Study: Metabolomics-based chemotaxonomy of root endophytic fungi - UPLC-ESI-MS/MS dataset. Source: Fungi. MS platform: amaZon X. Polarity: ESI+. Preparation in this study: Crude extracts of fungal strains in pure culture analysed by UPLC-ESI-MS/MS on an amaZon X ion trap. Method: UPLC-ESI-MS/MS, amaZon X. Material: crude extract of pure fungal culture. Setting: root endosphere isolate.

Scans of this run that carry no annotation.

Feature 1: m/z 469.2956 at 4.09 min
199.095 3; 234.975 2; 259.008 100; 260.055 13; 325.056 5;
343.019 10; 391.032 8; 392.021 13; 392.990 14; 404.028 2;
405.072 3; 407.083 4; 411.036 27; 412.072 6; 412.959 3;
425.052 4; 429.022 3; 433.069 13; 451.062 66; 452.040 13

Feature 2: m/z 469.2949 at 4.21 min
258.996 100; 260.030 13; 261.060 10; 311.985 3; 313.046 4;
314.241 2; 329.126 4; 343.042 5; 344.068 3; 348.928 3;
357.127 2; 389.108 2; 391.023 5; 391.219 3; 392.023 5;
393.032 4; 407.049 7; 409.026 4; 411.121 5; 413.101 5;
414.176 2; 424.985 3; 426.832 2; 433.096 4; 434.042 5;
447.776 2; 450.157 4; 451.049 34; 452.093 4; 453.055 4

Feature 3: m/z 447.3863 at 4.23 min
190.970 3; 201.001 2; 219.022 12; 220.027 3; 236.993 100;
238.023 9; 239.064 3; 279.035 3; 334.991 3; 339.172 2;
347.040 3; 356.100 2; 365.103 4; 369.084 3; 387.065 2;
391.055 3; 393.032 14; 394.004 4; 411.047 21; 412.189 4;
413.075 6; 426.425 2; 428.012 3; 429.088 14; 430.082 2;
431.087 3

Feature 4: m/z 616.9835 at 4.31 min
290.047 12; 318.063 7; 319.109 3; 320.086 100; 321.063 24

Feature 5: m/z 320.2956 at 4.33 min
161.986 21; 190.017 12; 191.007 2; 219.018 11; 231.040 2;
233.007 2; 234.040 3; 237.024 5; 259.017 4; 264.981 2;
272.073 9; 285.005 2; 289.055 3; 290.086 100; 291.017 10;
300.023 3; 300.976 3; 303.000 11; 313.681 2

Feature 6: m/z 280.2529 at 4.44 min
120.034 4; 148.026 2; 151.916 3; 153.021 19; 154.000 8;
167.890 4; 180.020 100; 181.083 3; 182.077 11; 183.032 3;
184.032 3; 195.949 2; 202.025 2; 222.916 2; 230.096 5;
236.960 14; 244.049 3; 248.064 5; 249.028 8; 252.131 3;
260.143 2; 262.112 3

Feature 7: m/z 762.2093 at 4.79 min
259.035 12; 413.066 100; 413.831 15; 415.105 30; 423.999 34;
435.085 28; 451.949 25; 453.018 31; 463.920 19; 480.911 15;
482.012 20; 483.046 14; 496.932 22; 517.121 13; 522.064 28;
522.898 27; 523.934 22; 524.172 15; 525.108 32; 525.965 72;
526.981 59; 540.008 37; 541.005 19; 578.153 13; 607.066 13;
697.004 23; 697.954 26; 698.811 35; 701.895 12; 724.070 13;
724.766 14; 725.070 16; 741.919 13; 742.935 22; 743.461 28;
744.891 22

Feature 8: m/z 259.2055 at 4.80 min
125.084 23; 153.022 10; 161.959 15; 187.038 44; 189.146 8;
199.004 15; 214.948 100; 216.084 9; 219.081 17; 229.017 24;
231.053 15; 239.081 21; 240.012 17; 244.147 7

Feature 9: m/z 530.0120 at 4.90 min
221.202 6; 278.893 13; 308.964 9; 344.980 6; 355.979 7;
383.979 6; 385.963 6; 413.995 5; 414.952 100; 415.965 24;
416.930 5; 426.022 5; 431.967 7; 438.067 7; 438.930 27;
440.035 7; 453.995 35; 455.003 100; 455.983 27; 469.891 5;
471.969 66; 472.997 16; 474.129 7; 479.020 38; 479.959 16;
480.900 5; 492.971 6; 493.956 60; 495.005 21; 496.951 10;
510.057 9; 510.951 14; 512.025 89; 512.979 54; 514.043 8;
525.306 8

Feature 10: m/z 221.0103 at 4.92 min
111.035 100; 112.072 3; 125.084 7; 127.022 3; 135.020 5;
136.948 22; 147.025 5; 149.029 2; 150.893 3; 153.123 15;
155.052 3; 160.053 3; 160.834 4; 164.949 23; 165.217 7;
169.147 2; 175.120 4; 176.987 16; 179.101 10; 190.959 32;
193.039 38; 203.053 4

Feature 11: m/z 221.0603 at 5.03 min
111.031 100; 112.058 17; 124.991 5; 131.053 7; 136.917 10;
147.147 9; 153.139 3; 154.974 12; 163.064 30; 164.950 27;
175.116 4; 177.014 8; 179.069 29; 190.969 30; 193.006 81;
202.934 11

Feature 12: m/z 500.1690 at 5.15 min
256.999 5; 259.018 7; 259.966 3; 260.998 80; 262.009 10;
384.978 2; 443.050 100; 444.028 24; 455.012 3; 456.980 2;
465.087 2; 481.148 2; 482.893 2; 484.042 15

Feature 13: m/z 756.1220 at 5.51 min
331.152 62; 363.107 34; 413.056 100; 414.066 90; 415.069 72;
416.269 13; 438.301 13; 445.119 25; 446.135 49; 447.160 38;
449.025 75; 457.199 29; 457.991 13; 459.168 14; 472.050 13;
474.882 14; 497.017 20; 520.126 14; 522.070 56; 527.922 13;
545.933 44; 546.869 22; 690.845 17; 691.255 15; 692.991 23;
694.051 21; 701.961 18; 711.005 13; 717.138 15; 719.056 28;
719.882 15; 736.135 24; 736.464 18; 736.911 17; 737.995 26;
739.051 14

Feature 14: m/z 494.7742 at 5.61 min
256.992 44; 257.866 3; 258.979 100; 259.984 11; 436.952 2;
439.016 3

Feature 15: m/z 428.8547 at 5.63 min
219.030 14; 221.054 3; 235.016 100; 236.003 12; 237.026 88;
238.038 7; 257.139 3; 259.090 3; 261.013 4; 273.121 4;
283.122 4; 301.023 3; 320.137 4; 321.039 6; 327.229 7;
337.980 3; 338.997 3; 343.048 7; 347.076 4; 349.146 3;
351.096 4; 363.112 3; 365.084 8; 380.102 3; 381.068 5;
383.073 11; 384.020 3; 384.972 4; 391.082 3; 391.970 3;
393.115 12; 409.043 96; 410.059 36; 411.062 51; 412.093 8;
419.491 3

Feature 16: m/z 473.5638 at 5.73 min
153.040 3; 193.036 2; 218.989 18; 219.973 2; 221.008 5;
235.004 3; 237.029 26; 237.986 3; 267.076 2; 285.169 3;
303.135 5; 305.082 11; 306.067 2; 321.024 3; 329.007 3;
371.034 10; 371.990 3; 388.996 25; 390.051 9; 398.982 3;
410.948 3; 415.087 3; 417.089 2; 419.084 2; 429.012 5;
437.022 19; 438.078 6; 439.127 11; 455.066 70; 456.055 25;
457.065 100

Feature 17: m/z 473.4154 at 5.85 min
150.928 3; 153.067 4; 191.010 8; 193.024 6; 219.036 70;
220.044 15; 221.021 7; 237.030 100; 238.032 11; 261.039 2;
277.082 5; 279.101 3; 285.033 3; 302.996 3; 303.172 4;
305.057 35; 306.014 4; 321.081 17; 321.955 5; 329.041 4;
347.094 6; 348.074 2; 371.012 4; 387.819 3; 389.019 51;
390.060 20; 398.964 7; 400.053 2; 414.997 6; 416.136 3;
417.032 2; 437.075 15; 438.007 4; 455.079 64; 456.053 16;
457.022 92

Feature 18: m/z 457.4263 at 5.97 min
153.040 4; 192.995 3; 202.910 2; 219.004 25; 220.047 3;
221.052 58; 222.098 5; 237.028 100; 238.062 13; 303.115 2;
305.089 3; 373.070 8; 439.050 11; 440.980 2

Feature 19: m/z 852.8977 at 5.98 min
398.326 17; 399.309 11; 706.360 100; 707.375 48; 708.400 6;
769.085 3

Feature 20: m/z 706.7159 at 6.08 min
366.254 3; 380.307 17; 381.241 5; 398.305 50; 399.320 22;
400.313 3; 560.315 100; 561.322 43; 562.246 12

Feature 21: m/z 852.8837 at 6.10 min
380.369 3; 398.306 19; 399.308 5; 451.103 6; 452.106 2;
706.371 100; 707.359 49; 708.375 14; 814.981 2; 833.209 6;
850.414 4

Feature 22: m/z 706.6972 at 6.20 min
221.928 2; 258.980 4; 320.149 5; 339.116 2; 367.275 2;
380.285 10; 381.136 3; 381.437 3; 383.174 2; 398.317 40;
399.280 10; 400.306 4; 409.080 4; 412.116 2; 469.095 4;
471.063 2; 560.325 100; 561.321 32; 562.311 10; 565.678 2;
642.459 3; 643.977 3; 651.991 2; 664.240 2; 668.869 2;
670.073 4; 674.156 2; 684.866 2; 687.023 6; 687.800 2;
688.055 7; 688.425 3; 689.101 4

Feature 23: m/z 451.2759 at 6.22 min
258.980 100; 259.982 16; 261.023 20; 433.069 2

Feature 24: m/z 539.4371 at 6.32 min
202.021 2; 204.112 3; 258.945 3; 301.188 21; 302.131 5;
303.180 2; 329.135 100; 330.143 19; 331.104 4; 357.073 36;
358.020 6; 503.135 4; 521.155 13; 522.114 3

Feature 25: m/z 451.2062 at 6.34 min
256.990 15; 258.023 15; 259.017 100; 259.998 11; 260.980 12;
345.185 3; 347.060 2; 351.113 3; 389.087 2; 399.166 2;
401.135 4; 403.052 3; 405.226 3; 407.125 3; 415.180 3;
417.163 4; 419.148 3; 431.135 8; 432.168 7; 433.183 9;
434.069 4

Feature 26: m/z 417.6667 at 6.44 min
133.102 8; 147.064 9; 159.090 10; 161.086 8; 167.055 7;
171.124 9; 199.079 7; 201.160 9; 211.149 9; 213.166 9;
223.137 9; 227.030 7; 235.115 11; 255.145 8; 263.141 8;
265.115 8; 267.139 9; 275.073 7; 289.071 9; 305.109 9;
323.151 6; 335.225 6; 337.216 6; 341.133 7; 347.204 8;
353.185 6; 363.241 14; 364.140 8; 365.224 14; 366.189 10;
381.196 49; 382.210 29; 383.216 17; 399.202 100; 400.224 29;
401.173 14

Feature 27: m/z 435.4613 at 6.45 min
161.082 5; 179.195 5; 183.114 5; 189.079 9; 199.079 6;
205.119 4; 211.013 4; 213.140 6; 221.175 4; 227.156 4;
229.078 4; 231.116 6; 241.140 5; 245.116 6; 247.126 6;
249.101 4; 275.130 6; 289.080 5; 321.166 5; 323.173 9;
337.114 5; 347.255 6; 365.206 21; 366.192 8; 371.184 6;
373.137 6; 381.210 10; 382.745 4; 383.180 37; 384.272 12;
399.238 13; 400.158 16; 401.179 100; 402.163 27; 417.139 36;
418.171 12

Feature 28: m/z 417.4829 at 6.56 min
131.139 4; 157.079 5; 159.078 5; 171.115 7; 213.138 4;
221.032 5; 231.137 3; 235.113 6; 237.109 5; 245.124 4;
253.127 5; 257.167 5; 271.137 5; 273.101 4; 279.171 4;
283.141 4; 289.093 8; 297.082 4; 303.146 4; 307.114 5;
308.053 3; 327.190 4; 335.199 10; 347.142 5; 353.223 6;
363.207 14; 366.123 4; 368.997 4; 371.142 5; 381.181 53;
382.191 9; 383.224 6; 398.103 10; 399.169 100; 400.165 22;
401.156 9

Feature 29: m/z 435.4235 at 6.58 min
177.111 10; 185.078 10; 219.084 10; 225.180 8; 237.038 14;
253.103 11; 257.047 14; 265.147 8; 267.165 8; 288.151 8;
289.112 11; 295.057 8; 306.020 10; 307.082 8; 319.156 8;
323.236 11; 329.046 13; 333.011 12; 335.221 9; 347.096 14;
354.278 10; 365.193 31; 367.164 10; 373.005 16; 381.184 13;
383.187 43; 391.032 16; 399.227 42; 400.233 28; 401.191 100;
402.105 15; 404.140 8; 416.250 20; 417.163 93; 417.714 9;
418.165 40

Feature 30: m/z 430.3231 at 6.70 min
201.994 3; 229.963 3; 247.994 7; 265.987 3; 282.091 7;
283.990 20; 285.023 5; 308.046 4; 318.027 7; 394.138 3;
411.172 2; 412.143 100; 413.125 32; 414.120 4

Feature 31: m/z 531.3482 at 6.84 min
217.024 100; 288.959 7; 293.145 11; 305.053 6; 309.024 5;
312.959 5; 317.991 5; 320.991 6; 356.143 6; 378.029 10;
378.936 6; 415.055 6; 440.022 5; 444.022 4; 447.147 5;
453.136 6; 454.041 7; 457.087 15; 469.162 6; 473.172 10;
474.053 5; 487.190 13; 488.181 7; 495.177 8; 496.226 6;
499.074 8; 502.722 4; 503.371 6; 504.851 6; 506.055 5;
511.984 9; 512.198 14; 513.177 28; 514.194 7; 514.974 7;
519.664 8

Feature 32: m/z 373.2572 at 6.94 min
173.105 3; 191.060 2; 201.153 3; 203.073 3; 217.046 40;
218.018 5; 219.035 41; 220.012 6; 220.994 10; 237.022 16;
244.085 2; 245.006 100; 246.014 16; 247.061 3; 259.028 30;
260.009 8; 260.984 2; 271.190 3; 272.960 3; 274.075 3;
285.077 21; 286.005 3; 287.128 3; 288.937 4; 291.110 5;
293.086 4; 302.992 20; 304.057 3; 309.086 5; 311.119 4;
327.030 4; 337.096 6; 353.342 3; 354.099 7; 354.995 20

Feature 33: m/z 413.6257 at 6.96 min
199.957 6; 213.954 6; 218.028 9; 221.999 6; 226.948 7;
232.009 14; 233.949 15; 236.081 9; 250.024 11; 251.948 13;
259.000 100; 259.982 9; 266.036 15; 266.977 25; 267.991 34;
269.020 9; 275.086 5; 285.004 6; 285.990 5; 292.069 11;
302.072 6; 325.057 6; 351.045 59; 352.083 16; 366.100 7;
368.165 11; 369.127 32; 376.134 5; 377.106 13; 378.097 6;
379.114 9; 394.151 10; 395.157 31; 396.145 84; 397.088 21;
411.492 6

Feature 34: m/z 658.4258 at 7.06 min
201.968 6; 203.063 2; 217.995 2; 228.983 4; 229.954 3;
234.035 2; 248.008 9; 264.075 4; 265.984 11; 266.975 2;
290.039 5; 300.088 6; 348.199 4; 394.122 30; 395.136 8;
412.159 70; 413.145 16; 414.188 4; 640.143 100; 641.145 35;
642.140 8

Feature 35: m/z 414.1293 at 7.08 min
200.029 3; 214.015 4; 217.960 3; 224.025 3; 227.149 3;
231.989 17; 233.058 2; 236.044 15; 250.045 13; 251.084 3;
251.971 3; 258.988 16; 259.977 3; 266.072 14; 266.987 4;
267.994 74; 268.998 5; 278.167 3; 284.151 2; 292.061 15;
293.038 3; 302.108 9; 303.115 4; 304.091 2; 351.034 4;
352.059 3; 369.162 3; 370.186 3; 378.240 5; 385.219 2;
394.222 6; 396.180 100; 397.154 28

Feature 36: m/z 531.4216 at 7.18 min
157.061 2; 198.997 16; 217.009 100; 218.015 5; 293.120 67;
294.140 8; 311.118 5; 355.131 12; 469.180 6; 471.126 6;
487.221 49; 488.182 9; 489.150 2; 509.991 4; 513.185 31;
514.094 13

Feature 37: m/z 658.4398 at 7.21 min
258.979 2; 266.010 4; 320.111 4; 344.105 3; 359.155 3;
360.136 3; 361.189 4; 394.119 5; 412.179 19; 413.193 9;
414.199 3; 416.049 2; 430.201 3; 431.150 3; 432.091 5;
441.123 3; 466.998 2; 518.175 4; 536.119 3; 544.040 3;
587.154 3; 594.006 6; 595.038 4; 598.131 5; 604.001 4;
605.183 3; 613.089 3; 615.231 5; 622.159 42; 623.165 19;
624.131 3; 638.226 9; 639.149 17; 640.160 100; 641.104 35;
642.223 8

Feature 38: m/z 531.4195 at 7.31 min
199.026 21; 214.937 17; 216.992 100; 217.985 9; 293.126 86;
294.117 17; 311.152 8; 320.033 13; 327.213 4; 355.202 11;
356.142 7; 371.083 21; 451.214 4; 454.996 4; 468.096 5;
469.175 5; 470.099 8; 470.934 7; 474.088 6; 486.175 9;
486.881 7; 487.186 56; 488.054 7; 488.573 6; 489.262 8;
490.075 4; 491.035 8; 495.143 4; 511.130 4; 512.062 19;
512.258 11; 513.148 60; 514.209 33; 515.151 9; 515.289 4;
517.369 5

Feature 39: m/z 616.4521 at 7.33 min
394.174 5; 412.135 15; 413.197 4; 416.054 3; 562.172 3;
563.180 3; 580.165 21; 581.134 8; 598.145 100; 599.129 40;
600.108 8

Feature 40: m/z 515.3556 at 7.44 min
160.897 3; 184.021 3; 199.008 3; 200.994 100; 202.023 9;
293.108 62; 294.081 13; 311.138 13; 312.138 6; 336.960 2;
338.084 3; 340.022 3; 348.178 2; 355.121 23; 356.056 7;
385.871 2; 395.064 5; 414.991 3; 421.210 6; 437.178 2;
437.993 3; 452.209 2; 460.334 2; 469.928 2; 471.240 70;
472.161 8; 486.054 5; 488.209 3; 495.833 5; 497.147 14;
498.207 8
